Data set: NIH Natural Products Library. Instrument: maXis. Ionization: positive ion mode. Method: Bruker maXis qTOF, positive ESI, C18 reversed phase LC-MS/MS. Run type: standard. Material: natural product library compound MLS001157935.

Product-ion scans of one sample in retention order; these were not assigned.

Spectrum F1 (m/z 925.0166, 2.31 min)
# 33-100%
922.009 923.013
# 8-33%
789.992 565.965
# 0-8%
678.960 677.977 925.030 545.962 433.945 247.936 454.952 921.804 655.974 245.951 259.944 250.915 321.929 453.997 675.986 348.002 921.855 563.950 657.968 225.860 370.969 413.971 790.985 642.866

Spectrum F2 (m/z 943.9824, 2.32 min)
# 33-100%
943.990
# 8-33%
480.488 673.021 902.000 377.418 580.763 607.036 545.760 602.728 918.001 558.561 611.654 845.934 929.094 864.003
# 0-8%
628.105

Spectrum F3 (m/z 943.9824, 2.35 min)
# 33-100%
943.987
# 8-33%
734.761 670.003 850.205 777.844 607.776 827.843 904.854 751.602 904.919
# 0-8%
163.904 605.967

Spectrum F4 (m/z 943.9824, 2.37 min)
# 33-100%
943.992
# 8-33%
777.151 787.019 657.982 736.667 591.789 894.419 819.577 554.907 830.279 714.909 656.747

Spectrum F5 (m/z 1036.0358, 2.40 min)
# 33-100%
943.972 167.067 119.023 945.017
# 8-33%
454.939 728.887 716.842 729.682 774.656 804.661 191.004 939.704 1030.317 592.496 605.771 751.805
# 0-8%
317.023

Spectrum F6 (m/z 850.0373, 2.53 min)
# 33-100%
807.995
# 8-33%
636.755 391.943 675.983 142.030 693.702 436.772 610.710 645.746 808.993 583.962 652.740 309.993 175.976 812.011

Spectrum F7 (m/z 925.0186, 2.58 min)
# 33-100%
922.010 923.010
# 8-33%
789.991 677.984
# 0-8%
790.996 453.945 321.935 454.936 250.953 431.945 545.958 247.935 873.272 248.952 180.165 675.987 732.153 895.324 166.030 291.946 922.257 247.957 920.765 190.963 238.945 259.944 771.109 329.028

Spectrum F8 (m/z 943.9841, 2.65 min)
# 33-100%
943.995
# 8-33%
513.775 564.801 796.630 806.163
# 0-8%
271.249 478.890

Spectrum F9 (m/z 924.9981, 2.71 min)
# 33-100%
922.007 923.010
# 8-33%
565.967 677.981 789.983
# 0-8%
678.960 453.955 657.987 321.931 256.969 433.957 433.944 209.953 245.953 151.949 98.042 319.941 769.993 470.091 106.963 540.699 790.989 543.976 679.970 330.980 389.975 235.973 247.948

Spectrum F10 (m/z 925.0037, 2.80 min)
# 33-100%
922.010 923.011
# 8-33%
789.992
# 0-8%
791.008 321.929 238.960 677.984 250.907 563.983 454.786 678.979 565.947 268.003 433.954 545.959 891.676 473.965 499.275 657.961 337.936 229.922 320.915 675.991 921.112 195.926 249.932 398.706 520.718

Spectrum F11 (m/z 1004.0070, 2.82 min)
# 33-100%
943.982 118.004 133.976 945.008 834.333 541.746 680.835
# 8-33%
945.271 861.729 447.014 681.900 683.471 797.625 702.015

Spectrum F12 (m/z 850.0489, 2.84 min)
# 33-100%
808.008 319.943 563.970 382.832
# 8-33%
183.962 809.026 736.835 308.271 544.845 535.782 807.945 807.956 625.366 799.825 809.989 708.061 466.990 638.811 808.986 675.989 339.941 810.952 149.942 701.145 810.583 812.449 809.411
# 0-8%
814.515

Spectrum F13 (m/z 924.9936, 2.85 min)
# 33-100%
922.010
# 8-33%
923.011 789.994
# 0-8%
565.971 677.975 250.920 433.949 246.918 362.923 678.971 411.950 321.949 342.945 113.947 388.107 470.761 235.870 566.961 279.935 340.941 453.949 247.934 249.932 155.977 341.941 472.001 647.954 254.967

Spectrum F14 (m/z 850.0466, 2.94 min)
# 33-100%
808.009 158.022 359.860 482.155 515.739 358.935
# 8-33%
531.740 563.973 675.982 726.133 809.012 804.864 399.839 655.972 180.012 644.724 808.159 484.050 523.929 740.036 808.487 676.019 809.087
# 0-8%
389.341

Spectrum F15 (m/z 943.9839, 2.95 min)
# 33-100%
732.729 175.045 301.121 347.226 455.780 453.726 772.552 706.795 741.482 401.904 586.750 704.051 785.161 773.609 902.970 743.804
# 8-33%
733.629 184.802 332.278 596.208

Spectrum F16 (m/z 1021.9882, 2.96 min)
# 33-100%
943.970 97.042 643.947 945.992 668.752 382.940 620.110 820.786 985.020
# 8-33%
468.436 616.290 1001.826 871.408 145.054 765.680 787.058 944.983 466.856 946.390 863.968 632.658 632.227 720.828 1003.931
# 0-8%
267.290

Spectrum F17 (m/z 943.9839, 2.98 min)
# 33-100%
943.984
# 8-33%
438.883 835.747 516.761 164.028 526.945 132.985 409.090 498.999 518.921 797.349 814.298
# 0-8%
654.815 828.112 536.452

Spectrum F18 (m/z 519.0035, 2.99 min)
# 33-100%
114.918 424.895 441.280 451.951 135.080 171.034 395.485 387.041 421.819 373.900 385.214

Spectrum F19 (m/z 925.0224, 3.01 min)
# 33-100%
922.008 923.011
# 8-33%
789.994 677.976
# 0-8%
565.964 678.970 321.925 808.023 925.018 790.989 474.943 576.014 523.956 451.956 542.695 657.995 287.204 697.065 337.940 362.915 453.944 790.085 545.992 185.948 622.158 680.004 877.581 329.991

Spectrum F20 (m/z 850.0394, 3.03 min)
# 33-100%
807.998 283.952 291.018 505.927 533.797 675.770 572.789 236.971 437.683 675.961 702.119 616.892 548.800 676.722 429.947
# 8-33%
434.110 594.789 649.164 809.007 444.862 473.775 809.981 438.821 810.032 440.878 400.026 451.951 431.009

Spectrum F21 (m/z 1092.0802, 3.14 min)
# 33-100%
171.099 171.058
# 8-33%
541.324 103.009 774.699 450.133 817.720 333.174 833.648 134.939 1065.941 720.725 810.927 946.977 622.734 732.620 747.667 945.055 924.621 913.910 916.101 791.693 821.863 174.009
# 0-8%
363.307 573.170 261.233

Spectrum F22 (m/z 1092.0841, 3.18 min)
# 33-100%
171.100 171.064 781.211
# 8-33%
127.948 169.119 145.020 172.099 170.083 113.022 201.043 173.039 413.271 754.071 817.026 650.955 837.791 598.874 536.053 589.158 741.645
# 0-8%
806.242 240.968 501.960 862.412

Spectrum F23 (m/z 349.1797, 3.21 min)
# 33-100%
147.038 149.026 141.012 314.847 101.005 159.879 132.992 191.086 216.993

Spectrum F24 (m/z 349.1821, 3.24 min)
# 33-100%
349.183 186.060 296.854
# 8-33%
274.966 131.000

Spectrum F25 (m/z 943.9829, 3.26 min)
# 33-100%
943.987
# 8-33%
691.685 930.173 135.008 498.843 302.217 601.078 636.860 584.866 743.011 600.878 790.988 592.811 517.892 923.018 469.862 717.774 749.585
# 0-8%
667.811 939.216 592.443

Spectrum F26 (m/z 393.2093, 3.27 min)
# 33-100%
393.211
# 8-33%
382.458 234.883 114.055 324.892 323.924 299.094 287.151
# 0-8%
243.739

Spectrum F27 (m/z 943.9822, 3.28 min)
# 33-100%
943.980 546.895 462.856 107.968 643.997 347.193 886.495 340.795 678.012 693.717 745.818
# 8-33%
537.939 364.390 610.802 855.663 365.370 365.869 670.699 364.956 810.140 922.026 507.675

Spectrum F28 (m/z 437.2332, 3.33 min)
# 33-100%
437.235
# 8-33%
154.935 303.006 220.056 224.904 319.188 303.200 274.909 350.296 427.109 240.982 218.014 325.039 432.254 433.964
# 0-8%
435.305

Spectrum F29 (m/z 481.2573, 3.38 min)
# 33-100%
481.259
# 8-33%
313.218 296.984 384.855 233.111 264.133 287.147 155.061 231.007 335.186 479.220 479.251 215.115 157.969 271.124 295.329 356.925 427.780 272.887 198.991 131.959 234.002 414.866
# 0-8%
329.855 270.060 304.991

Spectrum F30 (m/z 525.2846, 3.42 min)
# 33-100%
525.286
# 8-33%
319.900 204.063 454.939 240.890 340.884 387.452 263.894 382.983 225.077 107.966 112.960 135.080 165.059 325.201 370.279 374.327 410.851 441.987 467.837 522.891 313.204 171.060 212.095 334.880 324.924 342.900 370.180
